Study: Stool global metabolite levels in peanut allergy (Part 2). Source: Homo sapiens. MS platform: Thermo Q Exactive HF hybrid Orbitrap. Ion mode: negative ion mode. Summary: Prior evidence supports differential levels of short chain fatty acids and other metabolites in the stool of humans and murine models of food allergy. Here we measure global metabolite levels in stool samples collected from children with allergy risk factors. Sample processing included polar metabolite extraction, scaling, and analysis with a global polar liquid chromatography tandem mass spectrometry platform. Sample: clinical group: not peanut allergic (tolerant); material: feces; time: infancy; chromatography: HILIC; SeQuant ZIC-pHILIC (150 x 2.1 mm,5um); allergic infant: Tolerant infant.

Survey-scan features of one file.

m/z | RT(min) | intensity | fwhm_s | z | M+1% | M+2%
199.1698 | 3.76 | 7.9e4 | 12 | - | - | -
194.0898 | 3.76 | 7.9e4 | 17 | - | - | -
164.0346 | 3.76 | 7.6e4 | 10 | - | - | -
85.0647 | 3.76 | 7.4e4 | 14 | - | - | -
193.1074 | 3.76 | 6.5e4 | 11 | - | - | -
361.1288 | 3.76 | 6.0e4 | 12 | - | - | -
90.9702 | 3.76 | 5.4e4 | 16 | - | - | -
101.0779 | 3.79 | 1.3e5 | 7 | - | - | -
123.0442 | 3.79 | 9.8e4 | 12 | - | - | -
144.0446 | 3.79 | 6.0e4 | 7 | - | - | -
192.0660 | 3.79 | 5.8e4 | 11 | - | - | -
285.0801 | 3.79 | 5.7e4 | 17 | - | - | -
129.0912 | 3.79 | 5.6e4 | 9 | - | - | -
127.0757 | 3.82 | 1.2e5 | 6 | - | - | -
111.0192 | 3.82 | 1.1e5 | 25 | - | - | -
239.0556 | 3.82 | 5.3e4 | 14 | - | - | -
485.2224 | 3.82 | 5.0e4 | 9 | - | - | -
144.9745 | 3.84 | 2.1e5 | 17 | - | - | -
224.0924 | 3.84 | 1.2e5 | 44 | - | - | -
96.9684 | 3.84 | 7.9e4 | 23 | - | - | -
448.1512 | 3.84 | 7.7e4 | 11 | - | - | -
137.0237 | 3.84 | 6.9e4 | 10 | - | - | -
184.0973 | 3.84 | 6.7e4 | 16 | - | - | -
172.6115 | 3.84 | 6.2e4 | 24 | - | - | -
317.1393 | 3.84 | 5.1e4 | 8 | - | - | -
119.0492 | 3.84 | 5.0e4 | 14 | - | - | -
483.3324 | 3.84 | 4.7e4 | 11 | - | - | -
229.1190 | 3.87 | 1.2e5 | 21 | - | - | -
114.0551 | 3.87 | 1.0e5 | 17 | - | - | -
187.0605 | 3.87 | 7.5e4 | 25 | - | - | -
176.0714 | 3.87 | 7.4e4 | 14 | - | - | -
137.0600 | 3.87 | 7.0e4 | 12 | - | - | -
294.1540 | 3.87 | 6.8e4 | 48 | - | - | -
253.0714 | 3.87 | 4.9e4 | 14 | - | - | -
271.1359 | 3.87 | 4.9e4 | 14 | - | - | -
125.8993 | 3.87 | 4.7e4 | 12 | - | - | -
149.0002 | 3.87 | 4.6e4 | 11 | - | - | -
254.1519 | 3.87 | 4.2e4 | 14 | - | - | -
237.1240 | 3.87 | 3.9e4 | 10 | - | - | -
123.9013 | 3.89 | 6.5e4 | 7 | - | - | -
92.0204 | 3.89 | 6.5e4 | 32 | - | - | -
366.1010 | 3.89 | 5.0e4 | 17 | - | - | -
91.0387 | 3.89 | 4.7e4 | 7 | - | - | -
233.0929 | 3.89 | 4.5e4 | 10 | - | - | -
280.1187 | 3.89 | 4.2e4 | 11 | - | - | -
106.0401 | 3.92 | 1.4e5 | 9 | - | - | -
147.0446 | 3.92 | 8.7e4 | 22 | - | - | -
74.9896 | 3.92 | 8.1e4 | 15 | - | - | -
115.0391 | 3.92 | 4.9e4 | 11 | - | - | -
453.3224 | 3.92 | 4.5e4 | 9 | - | - | -
217.0977 | 3.92 | 4.0e4 | 11 | - | - | -
172.1098 | 3.95 | 2.0e5 | 35 | - | - | -
96.9688 | 3.95 | 1.4e5 | 16 | - | - | -
220.1783 | 3.95 | 1.0e5 | 72 | - | - | -
159.1021 | 3.95 | 1.0e5 | 41 | - | - | -
242.6085 | 3.95 | 9.9e4 | 14 | - | - | -
99.0079 | 3.95 | 8.6e4 | 18 | - | - | -
264.0876 | 3.95 | 5.7e4 | 14 | - | - | -
164.0204 | 3.95 | 5.5e4 | 9 | - | - | -
173.0812 | 3.95 | 5.2e4 | 17 | - | - | -
93.0002 | 3.95 | 5.2e4 | 12 | - | - | -
80.9641 | 3.95 | 4.8e4 | 13 | - | - | -
201.1236 | 3.95 | 4.3e4 | 8 | - | - | -
91.0052 | 3.95 | 4.2e4 | 22 | - | - | -
123.9878 | 3.95 | 4.2e4 | 10 | - | - | -
145.0500 | 3.98 | 1.8e5 | 26 | - | - | -
157.1228 | 3.98 | 1.7e5 | 61 | - | - | -
321.1454 | 3.98 | 1.4e5 | 51 | - | - | -
194.0818 | 3.98 | 1.1e5 | 26 | - | - | -
305.1028 | 3.98 | 8.0e4 | 19 | - | - | -
269.0665 | 3.98 | 7.1e4 | 17 | - | - | -
114.9353 | 3.98 | 6.8e4 | 11 | - | - | -
269.1028 | 3.98 | 6.3e4 | 42 | - | - | -
226.0541 | 3.98 | 5.2e4 | 6 | - | - | -
127.0758 | 4.00 | 8.8e4 | 12 | - | - | -
241.0440 | 4.00 | 6.8e4 | 11 | - | - | -
157.0864 | 4.00 | 6.7e4 | 31 | - | - | -
166.0167 | 4.00 | 6.3e4 | 15 | - | - | -
123.9013 | 4.00 | 6.1e4 | 9 | - | - | -
103.0639 | 4.00 | 5.4e4 | 11 | - | - | -
116.9336 | 4.00 | 4.8e4 | 31 | - | - | -
131.0438 | 4.02 | 2.7e5 | 4 | - | - | -
172.9908 | 4.02 | 1.3e5 | 14 | - | - | -
234.1689 | 4.02 | 8.5e4 | 70 | - | - | -
179.0525 | 4.02 | 6.9e4 | 15 | - | - | -
166.9568 | 4.02 | 6.2e4 | 15 | - | - | -
92.0207 | 4.02 | 5.8e4 | 21 | - | - | -
201.0765 | 4.02 | 5.6e4 | 7 | - | - | -
434.9781 | 4.02 | 5.1e4 | 30 | - | - | -
166.9780 | 4.02 | 4.8e4 | 10 | - | - | -
122.9667 | 4.02 | 4.7e4 | 14 | - | - | -
133.0321 | 4.05 | 2.4e5 | 41 | - | - | -
319.0822 | 4.05 | 2.3e5 | 21 | 1 | 31 | -
115.0755 | 4.05 | 1.4e5 | 21 | - | - | -
359.1136 | 4.05 | 8.7e4 | 67 | - | - | -
138.0187 | 4.05 | 6.9e4 | 6 | - | - | -
189.0761 | 4.05 | 6.6e4 | 22 | - | - | -
229.1192 | 4.05 | 6.4e4 | 33 | - | - | -
98.9657 | 4.05 | 4.9e4 | 9 | - | - | -
159.0849 | 4.05 | 4.6e4 | 6 | - | - | -
